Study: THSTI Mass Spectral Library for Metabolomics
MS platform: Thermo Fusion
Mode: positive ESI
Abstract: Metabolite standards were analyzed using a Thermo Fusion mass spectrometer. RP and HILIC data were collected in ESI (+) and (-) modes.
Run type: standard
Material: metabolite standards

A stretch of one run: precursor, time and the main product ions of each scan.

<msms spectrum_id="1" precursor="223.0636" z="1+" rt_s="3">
<mz>123.960 128.987 131.176 178.862 180.201 209.013</mz>
<intensity>56.4 58.5 64.4 55.6 56.8 100.0</intensity>
</msms>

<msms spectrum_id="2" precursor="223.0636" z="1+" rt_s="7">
<mz>88.073 148.099 192.965 209.013</mz>
<intensity>64.0 62.9 81.4 100.0</intensity>
</msms>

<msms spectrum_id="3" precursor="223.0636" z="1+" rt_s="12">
<mz>60.060 78.964 165.993 200.001</mz>
<intensity>87.3 99.8 100.0 93.2</intensity>
</msms>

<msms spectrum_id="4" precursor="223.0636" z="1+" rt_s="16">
<mz>50.901 80.075 103.140 109.869 124.832 141.991 209.013</mz>
<intensity>47.8 41.7 42.9 41.4 40.8 49.7 100.0</intensity>
</msms>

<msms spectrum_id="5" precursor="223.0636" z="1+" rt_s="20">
<mz>72.906 77.914 86.953 91.055 91.058 101.125 167.822 206.970 209.013</mz>
<intensity>26.1 24.9 26.5 25.6 29.9 34.0 25.0 25.8 100.0</intensity>
</msms>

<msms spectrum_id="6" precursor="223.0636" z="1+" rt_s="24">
<mz>84.925 144.816 209.013</mz>
<intensity>28.9 23.5 100.0</intensity>
</msms>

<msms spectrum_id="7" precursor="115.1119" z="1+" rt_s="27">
<mz>90.948 91.058 96.996 108.959</mz>
<intensity>34.9 100.0 9.7 10.7</intensity>
</msms>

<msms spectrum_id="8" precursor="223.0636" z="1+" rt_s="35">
<mz>86.063 201.960 209.013 220.015</mz>
<intensity>57.3 45.6 100.0 54.2</intensity>
</msms>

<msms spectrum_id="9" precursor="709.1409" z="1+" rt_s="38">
<mz>130.050 131.046 145.062 177.033 179.049 209.005 211.021 235.021 298.055 355.075 356.081</mz>
<intensity>25.4 15.8 4.2 100.0 15.0 24.9 29.5 40.0 6.4 64.8 4.2</intensity>
</msms>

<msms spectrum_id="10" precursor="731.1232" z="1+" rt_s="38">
<mz>233.005 377.056</mz>
<intensity>11.0 100.0</intensity>
</msms>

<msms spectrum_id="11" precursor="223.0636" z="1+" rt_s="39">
<mz>173.523 209.013</mz>
<intensity>100.0 7.3</intensity>
</msms>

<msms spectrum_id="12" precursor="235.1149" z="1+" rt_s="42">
<mz>101.035 118.061</mz>
<intensity>27.6 100.0</intensity>
</msms>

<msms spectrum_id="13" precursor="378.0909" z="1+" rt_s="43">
<mz>101.035 118.061</mz>
<intensity>12.4 100.0</intensity>
</msms>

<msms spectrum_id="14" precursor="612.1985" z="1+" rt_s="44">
<mz>62.897 118.061 507.778 551.342 576.799</mz>
<intensity>5.7 100.0 4.8 6.0 5.6</intensity>
</msms>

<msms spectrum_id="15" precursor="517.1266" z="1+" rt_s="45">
<mz>140.044 199.821 211.920 283.021 456.533</mz>
<intensity>95.4 23.2 21.1 100.0 21.4</intensity>
</msms>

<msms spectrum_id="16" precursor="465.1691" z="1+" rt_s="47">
<mz>226.069 244.079</mz>
<intensity>27.7 100.0</intensity>
</msms>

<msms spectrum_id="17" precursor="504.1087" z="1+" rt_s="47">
<mz>120.967 226.070 244.079 247.000 264.013 265.011 283.019</mz>
<intensity>13.9 5.3 56.9 14.9 11.6 13.6 100.0</intensity>
</msms>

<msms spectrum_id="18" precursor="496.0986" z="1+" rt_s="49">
<mz>53.997 57.012 190.989 211.826 214.005 214.988 215.997 226.989 238.004 238.071 239.011 245.254 256.014 256.999 257.024 275.011 276.019 280.015 296.054 317.023 390.468 444.801 481.230</mz>
<intensity>4.1 4.8 6.3 4.7 8.9 30.3 8.3 7.1 62.5 4.7 4.5 4.3 100.0 6.0 18.5 7.7 16.2 16.1 4.6 6.0 4.8 4.3 4.4</intensity>
</msms>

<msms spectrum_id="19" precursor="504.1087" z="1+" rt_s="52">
<mz>60.936 67.047 74.973 86.080 117.120 149.822 158.041 209.995 222.986 227.807 244.080 247.000 250.029 264.014 265.010 283.019</mz>
<intensity>4.8 5.8 6.2 6.1 6.3 6.2 5.8 6.7 7.9 6.9 54.8 8.7 5.4 10.3 9.9 100.0</intensity>
</msms>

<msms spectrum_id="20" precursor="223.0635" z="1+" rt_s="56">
<mz>75.915 108.992 120.078 209.013</mz>
<intensity>41.2 45.9 41.3 100.0</intensity>
</msms>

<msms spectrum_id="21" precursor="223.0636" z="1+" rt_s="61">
<mz>50.335 54.664 56.446 66.309 66.456 66.496 69.735 72.738 84.258 99.759 129.477 130.600 148.828 173.522 180.753 186.138 200.290 209.013</mz>
<intensity>12.6 12.2 10.4 10.8 13.4 10.7 12.5 10.9 11.1 12.2 14.7 12.7 11.3 100.0 12.6 13.2 12.7 20.4</intensity>
</msms>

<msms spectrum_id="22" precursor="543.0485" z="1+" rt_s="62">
<mz>53.904 138.821 190.080 265.010 283.021 296.822 308.854 436.492</mz>
<intensity>14.2 14.0 15.5 17.3 100.0 15.3 16.7 15.5</intensity>
</msms>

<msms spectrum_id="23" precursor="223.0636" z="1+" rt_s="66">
<mz>59.987 63.982 64.942 91.058 149.955 209.013</mz>
<intensity>81.7 73.6 79.8 94.1 83.1 100.0</intensity>
</msms>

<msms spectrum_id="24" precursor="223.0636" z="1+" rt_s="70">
<mz>54.901 74.105 91.003 138.932 143.854 161.820 190.184 209.013</mz>
<intensity>56.6 52.1 63.8 60.6 61.4 71.3 60.8 100.0</intensity>
</msms>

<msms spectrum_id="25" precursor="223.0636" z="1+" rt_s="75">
<mz>51.570 53.870 66.795 92.689 95.299 104.396 112.133 130.549 173.521 194.108 209.013</mz>
<intensity>13.7 15.2 15.8 14.9 12.3 13.0 16.6 13.5 100.0 15.5 21.8</intensity>
</msms>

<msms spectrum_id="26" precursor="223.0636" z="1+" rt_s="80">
<mz>54.359 59.031 71.767 116.772 173.520 209.013</mz>
<intensity>11.6 8.8 9.2 9.7 100.0 24.4</intensity>
</msms>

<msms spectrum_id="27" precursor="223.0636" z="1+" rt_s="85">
<mz>63.627 64.319 75.986 96.589 105.714 144.483 173.522 187.386 203.338 209.013</mz>
<intensity>13.6 12.4 13.8 11.1 12.9 11.6 100.0 13.7 12.6 20.7</intensity>
</msms>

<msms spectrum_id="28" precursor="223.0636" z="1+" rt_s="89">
<mz>54.992 57.034 72.053 154.051 172.814 205.111 209.013</mz>
<intensity>59.2 49.8 52.1 53.3 55.0 63.1 100.0</intensity>
</msms>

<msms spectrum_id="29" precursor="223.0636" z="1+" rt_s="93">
<mz>75.983 79.056 91.074 111.038 121.043 209.013 219.887</mz>
<intensity>33.9 27.4 26.8 27.8 26.9 100.0 32.3</intensity>
</msms>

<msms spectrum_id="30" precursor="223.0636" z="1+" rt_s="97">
<mz>55.046 59.999 74.077 91.058 99.080 137.896 209.013 221.249</mz>
<intensity>56.8 45.4 49.4 48.1 50.8 51.3 100.0 60.6</intensity>
</msms>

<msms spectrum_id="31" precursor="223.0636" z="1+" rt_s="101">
<mz>61.938 66.938 79.958 146.880 171.998 209.013</mz>
<intensity>48.6 53.6 56.6 51.9 64.4 100.0</intensity>
</msms>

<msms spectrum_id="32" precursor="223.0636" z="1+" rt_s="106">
<mz>89.029 100.075 101.005 114.927 117.060 209.013 212.053</mz>
<intensity>25.3 31.2 24.4 27.9 23.2 100.0 29.2</intensity>
</msms>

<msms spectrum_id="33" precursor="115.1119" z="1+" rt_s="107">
<mz>81.001 90.948 91.058 96.996 108.959</mz>
<intensity>17.9 22.5 100.0 12.4 8.9</intensity>
</msms>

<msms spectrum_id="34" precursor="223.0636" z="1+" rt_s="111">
<mz>166.947 179.809 209.013 214.799</mz>
<intensity>31.6 29.3 100.0 29.4</intensity>
</msms>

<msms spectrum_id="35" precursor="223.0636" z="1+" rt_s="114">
<mz>98.093 102.915 137.044 191.213 209.013</mz>
<intensity>22.2 22.4 24.2 21.9 100.0</intensity>
</msms>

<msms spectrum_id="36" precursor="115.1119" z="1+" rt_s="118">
<mz>55.974 56.007 81.001 86.974 90.948 91.058 92.058 96.996 108.959</mz>
<intensity>5.4 5.1 9.2 6.2 23.6 100.0 7.1 10.4 8.9</intensity>
</msms>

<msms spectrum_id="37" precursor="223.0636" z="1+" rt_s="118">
<mz>66.050 66.377 70.155 70.162 76.487 78.316 88.433 142.272 151.865 173.520 209.013</mz>
<intensity>15.7 15.3 18.0 14.4 15.8 16.4 12.9 13.2 16.7 100.0 75.0</intensity>
</msms>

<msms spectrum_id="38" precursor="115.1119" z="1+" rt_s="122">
<mz>81.001 90.946 90.949 91.055 91.058 95.016 96.996</mz>
<intensity>10.1 6.1 31.9 12.7 100.0 9.6 12.0</intensity>
</msms>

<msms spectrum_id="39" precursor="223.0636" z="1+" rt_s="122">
<mz>87.889 114.937 186.189 209.013</mz>
<intensity>51.2 46.8 50.4 100.0</intensity>
</msms>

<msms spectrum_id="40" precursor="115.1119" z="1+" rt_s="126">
<mz>90.948 91.058 95.017 96.996 108.959</mz>
<intensity>26.2 100.0 8.9 13.6 11.0</intensity>
</msms>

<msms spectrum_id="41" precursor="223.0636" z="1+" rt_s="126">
<mz>60.266 63.480 66.493 88.775 97.455 116.724 120.805 122.427 147.091 173.520 209.013</mz>
<intensity>19.0 19.1 18.2 22.3 21.5 20.0 19.9 22.7 19.6 100.0 41.6</intensity>
</msms>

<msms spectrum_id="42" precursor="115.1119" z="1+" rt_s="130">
<mz>81.001 90.946 90.949 91.058 92.058 94.055 95.017 96.996 108.959</mz>
<intensity>7.6 5.2 30.0 100.0 5.5 5.0 20.2 8.2 7.7</intensity>
</msms>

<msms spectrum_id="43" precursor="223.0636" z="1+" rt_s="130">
<mz>50.024 52.050 60.913 68.962 143.139 196.947 209.012 217.786</mz>
<intensity>57.6 61.4 55.6 68.8 69.2 58.3 100.0 64.2</intensity>
</msms>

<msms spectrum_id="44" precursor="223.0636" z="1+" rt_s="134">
<mz>61.974 63.901 74.091 78.050 85.088 208.853 209.012</mz>
<intensity>39.7 40.9 50.2 55.8 52.4 46.5 100.0</intensity>
</msms>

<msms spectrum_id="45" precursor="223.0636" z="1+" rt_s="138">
<mz>51.041 75.088 96.133 106.038 115.950 117.081 132.906 209.014</mz>
<intensity>23.4 25.4 23.7 24.1 23.7 21.9 25.0 100.0</intensity>
</msms>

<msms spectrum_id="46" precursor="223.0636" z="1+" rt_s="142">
<mz>57.085 155.977 169.934 209.013</mz>
<intensity>29.1 31.7 43.8 100.0</intensity>
</msms>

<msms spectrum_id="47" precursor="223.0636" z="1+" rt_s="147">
<mz>58.676 70.441 70.445 72.761 93.252 149.024 152.704 173.523 192.605 209.013</mz>
<intensity>16.2 14.4 15.8 15.9 16.6 16.6 16.4 100.0 17.0 22.3</intensity>
</msms>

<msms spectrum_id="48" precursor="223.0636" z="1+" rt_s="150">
<mz>59.990 97.059 105.064 110.924 154.855 209.013</mz>
<intensity>30.3 26.5 30.3 26.1 29.4 100.0</intensity>
</msms>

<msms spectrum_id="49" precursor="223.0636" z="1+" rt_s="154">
<mz>89.975 94.943 133.012 137.092 197.081 197.171 209.013</mz>
<intensity>24.7 26.5 25.2 36.2 25.9 25.6 100.0</intensity>
</msms>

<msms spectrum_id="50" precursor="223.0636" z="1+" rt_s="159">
<mz>56.092 62.210 71.460 72.798 78.171 85.449 122.756 123.176 125.008 125.178 128.319 136.383 162.361 166.887 173.521 188.453 195.608 209.013</mz>
<intensity>16.8 17.0 17.0 17.0 15.4 16.3 17.6 18.8 20.1 18.1 16.4 18.7 16.4 16.9 100.0 19.7 19.0 26.7</intensity>
</msms>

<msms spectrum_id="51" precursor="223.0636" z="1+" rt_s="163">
<mz>85.011 94.003 96.858 99.958 114.999 136.868 209.013</mz>
<intensity>46.1 49.1 45.3 45.8 45.7 50.4 100.0</intensity>
</msms>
